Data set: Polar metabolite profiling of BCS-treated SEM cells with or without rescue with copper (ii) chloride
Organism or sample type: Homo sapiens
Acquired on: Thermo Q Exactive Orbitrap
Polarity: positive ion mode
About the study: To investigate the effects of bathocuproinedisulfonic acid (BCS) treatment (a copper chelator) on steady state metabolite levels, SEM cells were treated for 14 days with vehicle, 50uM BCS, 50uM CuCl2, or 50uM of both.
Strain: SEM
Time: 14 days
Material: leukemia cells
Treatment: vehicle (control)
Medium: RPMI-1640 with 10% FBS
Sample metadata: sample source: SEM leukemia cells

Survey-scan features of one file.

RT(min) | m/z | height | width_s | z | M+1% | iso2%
15.53 | 146.092 | 5.8e5 | 32 | - | - | -
15.61 | 129.066 | 1.6e5 | 37 | - | - | -
15.61 | 163.071 | 1.0e5 | 108 | - | - | -
15.63 | 75.055 | 6.7e4 | 204 | - | - | -
15.66 | 709.642 | 7.4e4 | 34 | - | - | -
15.68 | 617.943 | 6.6e4 | 15 | - | - | -
15.68 | 618.069 | 6.3e4 | 35 | - | - | -
15.74 | 400.886 | 9.7e4 | 253 | - | - | -
15.74 | 167.107 | 9.2e4 | 219 | - | - | -
15.79 | 113.071 | 2.3e5 | 86 | - | - | -
15.79 | 112.087 | 1.5e5 | 204 | - | - | -
15.79 | 621.188 | 9.9e4 | 81 | - | - | -
15.79 | 193.134 | 9.2e4 | 183 | - | - | -
15.81 | 316.176 | 1.7e5 | 95 | - | - | -
15.81 | 91.054 | 7.4e4 | 176 | - | - | -
15.89 | 617.818 | 7.6e4 | 20 | - | - | -
15.89 | 766.770 | 6.4e4 | 15 | - | - | -
15.94 | 313.175 | 6.5e4 | 134 | - | - | -
15.97 | 160.097 | 8.4e4 | 178 | - | - | -
16.02 | 287.221 | 7.2e4 | 340 | - | - | -
16.07 | 391.959 | 9.7e4 | 155 | - | - | -
16.22 | 250.051 | 1.4e5 | 160 | - | - | -
16.22 | 621.564 | 1.2e5 | 12 | - | - | -
16.25 | 315.174 | 6.2e5 | 103 | - | - | -
16.25 | 117.070 | 1.7e5 | 75 | - | - | -
16.25 | 155.107 | 1.7e5 | 520 | - | - | -
16.25 | 396.914 | 9.8e4 | 186 | - | - | -
16.25 | 142.086 | 7.7e4 | 520 | - | - | -
16.25 | 173.117 | 7.5e4 | 207 | - | - | -
16.25 | 223.096 | 6.5e4 | 128 | - | - | -
16.25 | 111.117 | 6.4e4 | 232 | - | - | -
16.27 | 617.943 | 7.0e4 | 49 | - | - | -
16.27 | 162.076 | 6.2e4 | 149 | - | - | -
16.32 | 710.072 | 2.0e5 | 80 | - | - | -
16.32 | 383.216 | 9.9e4 | 218 | - | - | -
16.32 | 169.122 | 7.9e4 | 357 | - | - | -
16.32 | 183.102 | 7.6e4 | 505 | - | - | -
16.32 | 618.068 | 7.1e4 | 26 | - | - | -
16.32 | 156.102 | 7.1e4 | 201 | - | - | -
16.32 | 137.096 | 6.3e4 | 282 | - | - | -
16.32 | 119.085 | 6.3e4 | 236 | - | - | -
16.32 | 360.230 | 6.1e4 | 34 | - | - | -
16.32 | 212.087 | 6.0e4 | 74 | - | - | -
16.35 | 276.195 | 8.8e4 | 124 | - | - | -
16.35 | 136.076 | 6.7e4 | 478 | - | - | -
16.35 | 161.096 | 6.5e4 | 174 | - | - | -
16.37 | 172.133 | 6.0e5 | 204 | - | - | -
16.37 | 206.113 | 1.4e5 | 29 | - | - | -
16.37 | 436.340 | 6.7e4 | 74 | - | - | -
16.37 | 122.006 | 6.0e4 | 264 | - | - | -
16.40 | 198.112 | 8.9e4 | 118 | - | - | -
16.40 | 277.179 | 7.9e4 | 78 | - | - | -
16.40 | 621.689 | 6.4e4 | 17 | - | - | -
16.40 | 119.082 | 6.0e4 | 31 | - | - | -
16.40 | 827.918 | 6.0e4 | 75 | 3 | 167 | -
16.43 | 152.047 | 7.3e5 | 514 | - | - | -
16.43 | 138.091 | 2.3e5 | 508 | - | - | -
16.43 | 194.085 | 1.3e5 | 89 | - | - | -
16.43 | 236.124 | 1.1e5 | 28 | - | - | -
16.43 | 212.164 | 8.6e4 | 117 | - | - | -
16.43 | 200.128 | 7.9e4 | 145 | - | - | -
16.43 | 172.097 | 7.6e4 | 503 | - | - | -
16.43 | 212.106 | 7.1e4 | 38 | - | - | -
16.43 | 712.358 | 7.0e4 | 72 | - | - | -
16.43 | 182.077 | 6.8e4 | 259 | - | - | -
16.43 | 428.274 | 6.7e4 | 54 | - | - | -
16.43 | 254.175 | 6.6e4 | 164 | - | - | -
16.45 | 261.121 | 7.0e4 | 181 | - | - | -
16.45 | 709.642 | 6.9e4 | 49 | - | - | -
16.58 | 172.170 | 6.5e4 | 427 | - | - | -
16.60 | 241.154 | 1.2e5 | 189 | - | - | -
16.60 | 170.117 | 1.1e5 | 227 | - | - | -
16.60 | 400.242 | 9.2e4 | 123 | - | - | -
16.60 | 198.124 | 7.1e4 | 100 | - | - | -
16.60 | 334.960 | 6.3e4 | 178 | - | - | -
16.60 | 186.149 | 6.1e4 | 397 | - | - | -
16.63 | 168.138 | 1.6e5 | 348 | - | - | -
16.63 | 144.077 | 9.4e4 | 43 | - | - | -
16.73 | 162.087 | 1.9e5 | 38 | - | - | -
16.83 | 199.169 | 2.2e5 | 472 | - | - | -
16.91 | 302.243 | 6.0e4 | 96 | - | - | -
16.94 | 176.103 | 4.0e5 | 29 | 1 | 7 | -
16.96 | 256.983 | 6.1e4 | 158 | - | - | -
17.04 | 270.148 | 2.6e5 | 77 | - | - | -
17.04 | 449.336 | 8.0e4 | 94 | - | - | -
17.04 | 441.269 | 6.5e4 | 82 | - | - | -
17.07 | 367.092 | 8.5e4 | 77 | - | - | -
17.14 | 146.092 | 2.6e5 | 45 | - | - | -
17.14 | 346.981 | 8.5e4 | 148 | - | - | -
17.17 | 335.944 | 6.6e4 | 169 | - | - | -
17.30 | 233.967 | 1.4e5 | 131 | - | - | -
17.30 | 257.967 | 1.1e5 | 166 | - | - | -
17.32 | 274.994 | 1.2e5 | 157 | - | - | -
17.37 | 311.944 | 1.7e5 | 155 | - | - | -
17.37 | 352.920 | 1.0e5 | 145 | - | - | -
17.40 | 280.983 | 5.9e4 | 158 | - | - | -
17.50 | 164.103 | 4.2e5 | 54 | - | - | -
17.84 | 274.944 | 1.3e5 | 106 | - | - | -
17.84 | 440.942 | 7.6e4 | 29 | - | - | -
17.89 | 375.936 | 1.5e5 | 175 | - | - | -
17.89 | 405.198 | 6.0e4 | 203 | - | - | -
17.91 | 135.076 | 1.4e5 | 31 | - | - | -
17.94 | 452.879 | 1.4e5 | 134 | - | - | -
17.94 | 378.899 | 1.1e5 | 161 | - | - | -
17.96 | 351.936 | 2.2e5 | 152 | - | - | -
17.96 | 297.959 | 1.0e5 | 119 | - | - | -
17.99 | 161.050 | 1.8e5 | 126 | - | - | -
17.99 | 216.011 | 5.9e4 | 112 | - | - | -
18.02 | 197.017 | 1.5e5 | 128 | - | - | -
18.04 | 418.892 | 6.7e4 | 46 | - | - | -
18.07 | 374.902 | 3.5e5 | 71 | - | - | -
18.07 | 198.001 | 2.3e5 | 155 | - | - | -
18.07 | 120.024 | 1.0e5 | 105 | - | - | -
18.12 | 119.040 | 1.3e5 | 89 | - | - | -
18.12 | 174.001 | 1.1e5 | 126 | - | - | -
18.12 | 273.960 | 9.8e4 | 82 | - | - | -
18.14 | 143.040 | 4.2e5 | 148 | - | - | -
18.17 | 438.840 | 1.1e5 | 35 | - | - | -
18.17 | 422.864 | 8.9e4 | 25 | - | - | -
18.20 | 296.925 | 1.9e5 | 29 | - | - | -
18.22 | 362.897 | 9.2e4 | 9 | - | - | -
18.22 | 400.855 | 7.3e4 | 12 | - | - | -
18.22 | 202.934 | 6.9e4 | 11 | - | - | -
18.25 | 218.949 | 1.4e5 | 18 | - | - | -
18.25 | 356.855 | 6.4e4 | 12 | - | - | -
18.27 | 464.842 | 7.4e4 | 8 | - | - | -
18.32 | 401.986 | 9.3e4 | 369 | - | - | -
18.35 | 158.165 | 6.1e5 | 38 | - | - | -
18.37 | 273.167 | 8.9e4 | 12 | - | - | -
18.37 | 584.798 | 7.1e4 | 6 | - | - | -
18.40 | 710.072 | 1.3e5 | 9 | - | - | -
18.40 | 141.091 | 1.2e5 | 242 | - | - | -
18.40 | 219.174 | 8.4e4 | 311 | - | - | -
18.42 | 163.133 | 2.0e5 | 581 | - | - | -
18.42 | 203.223 | 1.1e5 | 21 | - | - | -
18.45 | 129.138 | 5.4e5 | 112 | - | - | -
18.45 | 186.944 | 2.4e5 | 66 | - | - | -
18.45 | 250.891 | 1.8e5 | 13 | - | - | -
18.45 | 290.884 | 1.6e5 | 13 | - | - | -
18.45 | 205.086 | 1.5e5 | 466 | - | - | -
18.47 | 286.928 | 3.7e5 | 34 | - | - | -
18.47 | 128.913 | 3.0e5 | 12 | - | - | -
18.47 | 169.980 | 2.2e5 | 18 | - | - | -
18.50 | 128.992 | 3.6e5 | 22 | - | - | -
18.50 | 128.967 | 2.7e5 | 25 | - | - | -
18.50 | 885.789 | 2.5e5 | 22 | - | - | -
18.50 | 444.849 | 2.0e5 | 29 | - | - | -
18.50 | 352.898 | 1.7e5 | 31 | - | - | -
18.50 | 540.349 | 1.7e5 | 23 | - | - | -
18.50 | 441.296 | 1.7e5 | 10 | - | - | -
18.50 | 70.315 | 1.3e5 | 7 | - | - | -
18.50 | 70.753 | 1.3e5 | 12 | - | - | -
18.52 | 926.780 | 5.2e5 | 16 | - | - | -
18.52 | 128.915 | 4.6e5 | 20 | - | - | -
18.52 | 625.784 | 4.5e5 | 26 | - | - | -
18.52 | 593.830 | 4.2e5 | 20 | 1 | 44 | -
18.52 | 700.761 | 3.5e5 | 20 | - | - | -
18.52 | 104.008 | 3.4e5 | 18 | - | - | -
18.52 | 705.832 | 2.7e5 | 23 | - | - | -
18.52 | 128.245 | 2.6e5 | 22 | - | - | -
18.52 | 717.326 | 2.3e5 | 20 | - | - | -
18.52 | 835.753 | 2.2e5 | 25 | - | - | -
18.52 | 102.974 | 2.2e5 | 23 | - | - | -
18.52 | 250.949 | 2.1e5 | 26 | - | - | -
18.52 | 504.849 | 1.9e5 | 15 | - | - | -
18.52 | 290.268 | 1.4e5 | 15 | - | - | -
18.54 | 802.778 | 7.2e5 | 18 | - | - | -
18.54 | 382.877 | 7.0e5 | 20 | - | - | -
18.54 | 625.797 | 5.5e5 | 18 | - | - | -
18.54 | 824.760 | 4.2e5 | 20 | - | - | -
18.54 | 572.803 | 3.8e5 | 16 | - | - | -
18.54 | 740.780 | 3.7e5 | 18 | - | - | -
18.54 | 699.790 | 3.6e5 | 20 | - | - | -
18.54 | 908.741 | 3.1e5 | 22 | - | - | -
18.54 | 949.259 | 3.1e5 | 18 | - | - | -
18.54 | 793.759 | 3.0e5 | 18 | - | - | -
18.54 | 624.326 | 3.0e5 | 16 | - | - | -
18.54 | 862.803 | 2.9e5 | 18 | - | - | -
18.54 | 919.734 | 2.8e5 | 20 | - | - | -
18.54 | 593.805 | 2.5e5 | 16 | - | - | -
18.54 | 484.842 | 2.5e5 | 16 | - | - | -
18.54 | 876.270 | 2.4e5 | 20 | 2 | 72 | -
18.54 | 72.758 | 2.4e5 | 18 | - | - | -
18.54 | 907.271 | 2.4e5 | 20 | - | - | -
18.54 | 129.667 | 2.4e5 | 25 | - | - | -
18.54 | 784.736 | 1.9e5 | 12 | - | - | -
18.54 | 646.308 | 1.6e5 | 9 | - | - | -
18.54 | 801.307 | 1.6e5 | 13 | - | - | -
18.54 | 112.112 | 1.2e5 | 37 | - | - | -
18.57 | 645.807 | 7.7e5 | 18 | - | - | -
18.57 | 778.822 | 7.3e5 | 19 | - | - | -
18.57 | 875.768 | 7.2e5 | 19 | 1 | 25 | -
18.57 | 771.776 | 6.8e5 | 13 | - | - | -
18.57 | 842.794 | 6.4e5 | 18 | - | - | -
18.57 | 157.083 | 5.7e5 | 22 | - | - | -
18.57 | 932.700 | 5.1e5 | 19 | - | - | -
18.57 | 274.898 | 5.0e5 | 23 | - | - | -
18.57 | 888.735 | 4.2e5 | 12 | - | - | -
18.57 | 709.777 | 3.7e5 | 18 | - | - | -
18.57 | 887.261 | 3.5e5 | 13 | - | - | -
18.57 | 635.316 | 3.4e5 | 16 | - | - | -
18.57 | 332.915 | 3.3e5 | 16 | - | - | -
18.57 | 686.323 | 3.2e5 | 15 | - | - | -
18.57 | 678.764 | 3.2e5 | 20 | - | - | -
18.57 | 976.660 | 2.9e5 | 18 | - | - | -
18.57 | 970.740 | 2.9e5 | 16 | - | - | -
18.57 | 854.285 | 2.8e5 | 19 | 2 | 59 | -
18.57 | 633.344 | 2.6e5 | 13 | - | - | -
18.57 | 442.899 | 2.4e5 | 19 | - | - | -
18.57 | 173.078 | 2.2e5 | 29 | - | - | -
18.57 | 75.200 | 2.2e5 | 10 | - | - | -
18.57 | 972.714 | 2.1e5 | 16 | - | - | -
18.57 | 657.300 | 2.1e5 | 12 | - | - | -
18.57 | 312.907 | 2.0e5 | 22 | - | - | -
18.57 | 266.944 | 1.9e5 | 20 | - | - | -
18.57 | 292.876 | 1.9e5 | 6 | - | - | -
18.57 | 422.883 | 1.8e5 | 16 | - | - | -
18.57 | 70.754 | 1.7e5 | 15 | - | - | -
18.57 | 759.313 | 1.7e5 | 16 | - | - | -
18.57 | 812.799 | 1.6e5 | 23 | - | - | -
18.57 | 88.978 | 1.5e5 | 18 | - | - | -
18.57 | 302.904 | 1.5e5 | 18 | - | - | -
18.57 | 418.870 | 1.4e5 | 32 | - | - | -
18.57 | 536.165 | 1.3e5 | 13 | - | - | -
18.57 | 551.339 | 1.2e5 | 12 | - | - | -
18.57 | 105.042 | 1.1e5 | 20 | - | - | -
18.57 | 100.752 | 1.1e5 | 10 | - | - | -
18.57 | 309.203 | 1.0e5 | 19 | - | - | -
18.59 | 583.808 | 7.7e5 | 16 | - | - | -
18.59 | 917.762 | 7.4e5 | 18 | - | - | -
18.59 | 477.845 | 6.9e5 | 19 | - | - | -
18.59 | 656.798 | 6.9e5 | 19 | - | - | -
18.59 | 234.077 | 6.5e5 | 44 | - | - | -
18.59 | 954.676 | 6.0e5 | 19 | - | - | -
18.59 | 959.749 | 5.9e5 | 20 | - | - | -
18.59 | 866.750 | 5.6e5 | 15 | - | - | -
18.59 | 855.758 | 5.2e5 | 12 | - | - | -
18.59 | 910.717 | 4.1e5 | 20 | - | - | -
18.59 | 739.308 | 3.3e5 | 16 | 2 | 105 | -
18.59 | 675.332 | 3.2e5 | 19 | - | - | -
18.59 | 413.264 | 3.1e5 | 25 | - | - | -
18.59 | 896.280 | 3.1e5 | 15 | - | - | -
18.59 | 792.288 | 2.7e5 | 16 | - | - | -
18.59 | 708.306 | 2.6e5 | 15 | - | - | -
18.59 | 613.334 | 2.5e5 | 20 | 2 | 69 | -
18.59 | 762.757 | 2.5e5 | 20 | - | - | -
18.59 | 356.912 | 2.4e5 | 22 | - | - | -
18.59 | 215.125 | 2.3e5 | 20 | - | - | -
18.59 | 292.908 | 2.3e5 | 18 | - | - | -
18.59 | 378.878 | 2.2e5 | 31 | - | - | -
18.59 | 248.931 | 2.1e5 | 20 | - | - | -
18.59 | 689.768 | 2.1e5 | 22 | - | - | -
18.59 | 789.814 | 1.9e5 | 12 | - | - | -
18.59 | 761.286 | 1.8e5 | 13 | 2 | 133 | -
18.59 | 615.307 | 1.7e5 | 19 | - | - | -
18.59 | 70.315 | 1.7e5 | 13 | - | - | -
18.59 | 938.273 | 1.6e5 | 26 | - | - | -
18.59 | 553.313 | 1.6e5 | 9 | - | - | -
18.59 | 171.099 | 1.6e5 | 16 | - | - | -
18.59 | 79.646 | 1.4e5 | 19 | - | - | -
18.59 | 82.089 | 1.4e5 | 12 | - | - | -
18.59 | 209.973 | 1.0e5 | 28 | - | - | -
18.62 | 528.855 | 7.3e5 | 19 | - | - | -
18.62 | 393.862 | 6.8e5 | 12 | - | - | -
18.62 | 667.789 | 6.4e5 | 18 | - | - | -
18.62 | 813.770 | 5.4e5 | 20 | - | - | -
18.62 | 939.745 | 4.3e5 | 18 | - | - | -
18.62 | 678.775 | 4.0e5 | 13 | - | - | -
18.62 | 84.963 | 3.9e5 | 22 | - | - | -
18.62 | 870.694 | 3.5e5 | 13 | - | - | -
18.62 | 666.318 | 3.1e5 | 19 | - | - | -
18.62 | 918.263 | 3.1e5 | 13 | - | - | -
18.62 | 815.742 | 2.8e5 | 16 | - | - | -
18.62 | 447.346 | 2.7e5 | 20 | - | - | -
18.62 | 542.321 | 2.6e5 | 13 | - | - | -
18.62 | 509.347 | 2.5e5 | 16 | - | - | -
18.62 | 562.327 | 2.4e5 | 15 | - | - | -
18.62 | 663.844 | 2.4e5 | 20 | - | - | -
18.62 | 517.864 | 2.3e5 | 18 | - | - | -
18.62 | 186.956 | 2.3e5 | 19 | - | - | -
18.62 | 941.712 | 2.3e5 | 12 | - | - | -
18.62 | 602.347 | 2.3e5 | 20 | - | - | -
18.62 | 946.785 | 2.2e5 | 22 | - | - | -
18.62 | 217.104 | 2.1e5 | 38 | - | - | -
18.62 | 677.305 | 2.0e5 | 20 | - | - | -
18.62 | 73.196 | 1.7e5 | 16 | - | - | -
18.62 | 418.960 | 1.6e5 | 26 | - | - | -
18.62 | 773.748 | 1.4e5 | 22 | - | - | -
18.62 | 438.878 | 1.3e5 | 19 | - | - | -
18.62 | 91.420 | 1.1e5 | 18 | - | - | -
18.62 | 753.737 | 1.1e5 | 10 | - | - | -
18.64 | 687.795 | 7.3e5 | 16 | - | - | -
18.64 | 559.852 | 7.0e5 | 19 | - | - | -
18.64 | 950.731 | 6.4e5 | 18 | - | - | -
18.64 | 886.759 | 5.9e5 | 19 | - | - | -
18.64 | 979.761 | 4.2e5 | 22 | - | - | -
18.64 | 781.295 | 4.1e5 | 9 | - | - | -
18.64 | 812.298 | 3.8e5 | 10 | - | - | -
18.64 | 897.750 | 3.7e5 | 23 | - | - | -
18.64 | 655.327 | 3.6e5 | 18 | - | - | -
18.64 | 711.750 | 3.6e5 | 16 | - | - | -
18.64 | 320.903 | 3.5e5 | 19 | - | - | -
18.64 | 865.277 | 3.5e5 | 20 | 2 | 59 | -
18.64 | 644.335 | 3.4e5 | 15 | 2 | 70 | -
18.64 | 823.290 | 3.4e5 | 10 | - | - | -
18.64 | 848.711 | 3.3e5 | 19 | - | - | -
18.64 | 770.305 | 2.6e5 | 22 | 2 | 74 | -
18.64 | 961.722 | 2.6e5 | 9 | - | - | -
18.64 | 527.886 | 2.5e5 | 23 | - | - | -
18.64 | 316.919 | 2.4e5 | 25 | - | - | -
18.64 | 877.740 | 2.3e5 | 20 | - | - | -
18.64 | 803.280 | 1.9e5 | 18 | - | - | -
18.64 | 571.347 | 1.8e5 | 12 | - | - | -
18.64 | 528.886 | 1.6e5 | 23 | - | - | -
18.64 | 730.288 | 1.6e5 | 16 | - | - | -
18.64 | 531.329 | 1.6e5 | 15 | - | - | -
18.64 | 149.117 | 1.6e5 | 570 | - | - | -
18.64 | 72.757 | 1.3e5 | 22 | - | - | -
18.64 | 315.905 | 1.3e5 | 10 | - | - | -
18.64 | 357.907 | 1.3e5 | 12 | - | - | -
18.64 | 86.974 | 1.1e5 | 10 | - | - | -
18.64 | 462.145 | 1.0e5 | 13 | - | - | -
18.67 | 948.758 | 6.0e5 | 16 | - | - | -
18.67 | 413.858 | 5.4e5 | 19 | - | - | -
18.67 | 594.801 | 5.0e5 | 19 | - | - | -
18.67 | 907.773 | 4.5e5 | 18 | - | - | -
18.67 | 128.943 | 4.4e5 | 10 | - | - | -
18.67 | 82.026 | 3.9e5 | 28 | - | - | -
18.67 | 292.920 | 3.1e5 | 23 | - | - | -
18.67 | 929.755 | 2.5e5 | 19 | - | - | -
18.67 | 455.863 | 2.1e5 | 22 | - | - | -
18.67 | 372.906 | 1.6e5 | 16 | - | - | -
18.67 | 604.319 | 1.6e5 | 15 | - | - | -
18.67 | 213.110 | 1.2e5 | 10 | - | - | -
18.67 | 611.863 | 1.2e5 | 12 | - | - | -
18.67 | 73.195 | 7.3e4 | 20 | - | - | -
18.69 | 234.908 | 6.3e5 | 20 | - | - | -
18.69 | 590.854 | 5.4e5 | 22 | - | - | -
18.69 | 465.884 | 3.4e5 | 20 | - | - | -
18.69 | 582.338 | 3.2e5 | 19 | 2 | 77 | -
18.69 | 697.315 | 2.9e5 | 22 | - | - | -
18.69 | 728.317 | 2.7e5 | 23 | - | - | -
18.69 | 213.146 | 2.4e5 | 23 | - | - | -
18.69 | 719.298 | 2.0e5 | 18 | - | - | -
18.69 | 128.972 | 1.9e5 | 25 | - | - | -
18.69 | 843.294 | 1.4e5 | 13 | - | - | -
18.69 | 252.025 | 1.1e5 | 12 | - | - | -
18.69 | 358.880 | 9.8e4 | 18 | - | - | -
18.71 | 128.945 | 5.8e5 | 12 | - | - | -
18.71 | 128.964 | 3.2e5 | 26 | - | - | -
18.71 | 751.766 | 3.0e5 | 22 | - | - | -
18.71 | 750.295 | 2.7e5 | 18 | 2 | 69 | -
18.71 | 572.818 | 2.2e5 | 12 | - | - | -
18.71 | 226.936 | 1.8e5 | 40 | - | - | -
18.71 | 273.167 | 1.5e5 | 19 | - | - | -
18.71 | 292.876 | 1.1e5 | 7 | - | - | -
18.71 | 86.060 | 8.6e4 | 82 | - | - | -
18.74 | 212.033 | 4.4e5 | 31 | - | - | -
18.74 | 866.717 | 2.7e5 | 22 | - | - | -
18.74 | 106.971 | 2.3e5 | 28 | - | - | -
18.74 | 166.975 | 1.6e5 | 31 | - | - | -
18.74 | 213.160 | 1.5e5 | 54 | - | - | -
18.74 | 124.087 | 9.9e4 | 81 | - | - | -
18.76 | 593.329 | 2.5e5 | 18 | - | - | -
18.76 | 102.055 | 1.4e5 | 78 | - | - | -
18.76 | 95.060 | 1.2e5 | 25 | - | - | -
18.76 | 296.050 | 1.0e5 | 12 | - | - | -
18.76 | 175.090 | 9.3e4 | 78 | - | - | -
18.79 | 128.970 | 2.4e5 | 26 | - | - | -
18.79 | 206.943 | 1.7e5 | 40 | - | - | -
18.79 | 304.247 | 1.6e5 | 78 | - | - | -
18.79 | 89.060 | 1.5e5 | 79 | - | - | -
18.79 | 239.128 | 6.8e4 | 75 | - | - | -
18.79 | 421.334 | 6.5e4 | 75 | - | - | -
18.81 | 484.894 | 2.7e5 | 38 | - | - | -
18.81 | 425.286 | 1.2e5 | 10 | - | - | -
18.81 | 83.060 | 1.1e5 | 81 | - | - | -
18.81 | 250.177 | 1.0e5 | 12 | - | - | -
18.81 | 100.112 | 1.0e5 | 76 | - | - | -
18.81 | 121.086 | 8.3e4 | 73 | - | - | -
18.84 | 371.314 | 1.3e5 | 76 | - | - | -
18.84 | 498.830 | 1.2e5 | 12 | - | - | -
18.84 | 536.165 | 8.7e4 | 18 | - | - | -
18.84 | 127.075 | 8.3e4 | 72 | - | - | -
18.84 | 87.044 | 6.7e4 | 38 | - | - | -
18.86 | 180.964 | 6.4e5 | 41 | - | - | -
18.86 | 202.921 | 1.0e5 | 13 | - | - | -
18.86 | 73.065 | 9.8e4 | 79 | - | - | -
18.86 | 211.097 | 8.0e4 | 72 | - | - | -
18.86 | 80.049 | 7.6e4 | 75 | - | - | -
18.86 | 177.112 | 6.9e4 | 36 | - | - | -
18.89 | 140.971 | 6.7e5 | 44 | - | - | -
18.89 | 136.022 | 4.4e5 | 889 | - | - | -
18.89 | 79.021 | 1.9e5 | 325 | - | - | -
18.89 | 107.070 | 1.1e5 | 86 | - | - | -
18.89 | 168.123 | 1.0e5 | 70 | - | - | -
18.89 | 190.050 | 8.9e4 | 73 | - | - | -
18.89 | 139.075 | 7.9e4 | 69 | - | - | -
18.89 | 136.105 | 7.9e4 | 26 | - | - | -
18.89 | 127.112 | 7.7e4 | 7 | - | - | -
